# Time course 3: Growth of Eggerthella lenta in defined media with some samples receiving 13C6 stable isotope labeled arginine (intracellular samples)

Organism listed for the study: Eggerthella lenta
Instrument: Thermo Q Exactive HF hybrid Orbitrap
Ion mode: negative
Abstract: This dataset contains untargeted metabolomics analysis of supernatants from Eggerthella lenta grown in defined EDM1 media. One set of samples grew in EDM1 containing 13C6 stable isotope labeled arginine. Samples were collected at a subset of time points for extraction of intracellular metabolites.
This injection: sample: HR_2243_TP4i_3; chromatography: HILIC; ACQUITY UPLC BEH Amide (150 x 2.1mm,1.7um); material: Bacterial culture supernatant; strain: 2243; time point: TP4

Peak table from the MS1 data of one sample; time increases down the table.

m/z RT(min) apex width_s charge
174.9562 6.38 2.5e4 69 -
187.8511 6.38 2.4e4 14 -
366.7839 6.38 1.7e4 28 -
112.9643 6.38 1.5e4 13 -
175.0013 6.41 1.5e4 24 -
90.9986 6.41 1.5e4 13 -
116.0718 6.42 1.2e5 5 1
187.8135 6.42 4.5e4 20 -
316.8748 6.42 2.2e4 18 -
146.9686 6.42 1.6e4 11 -
61.9796 6.43 4.5e4 13 -
398.7948 6.43 2.8e4 42 -
394.8914 6.43 1.6e4 34 -
189.8543 6.45 2.8e4 7 -
180.9732 6.45 1.7e4 12 -
145.9918 6.45 1.7e4 3 -
158.8468 6.46 1.6e5 31 -
326.9037 6.46 4.1e4 39 -
173.0044 6.47 3.4e4 39 -
162.8468 6.47 1.6e4 7 -
250.8844 6.47 1.4e4 10 -
91.0066 6.48 3.7e4 7 -
208.9348 6.48 1.9e4 25 -
113.0085 6.48 1.8e4 36 -
212.1341 6.48 1.8e4 19 -
132.8969 6.48 1.6e4 19 -
462.8059 6.48 1.4e4 7 -
174.8650 6.49 3.4e4 39 -
102.9489 6.51 1.1e5 22 -
138.9069 6.51 3.2e4 75 -
189.8109 6.51 3.0e4 12 -
104.9539 6.51 2.3e4 27 -
172.9580 6.51 2.3e4 39 -
189.9038 6.51 1.9e4 6 -
128.8782 6.52 1.1e5 39 -
136.9099 6.52 1.1e5 24 -
182.8967 6.52 8.2e4 75 -
138.8602 6.52 5.3e4 34 -
340.8360 6.52 5.1e4 112 -
98.9069 6.52 3.7e4 130 -
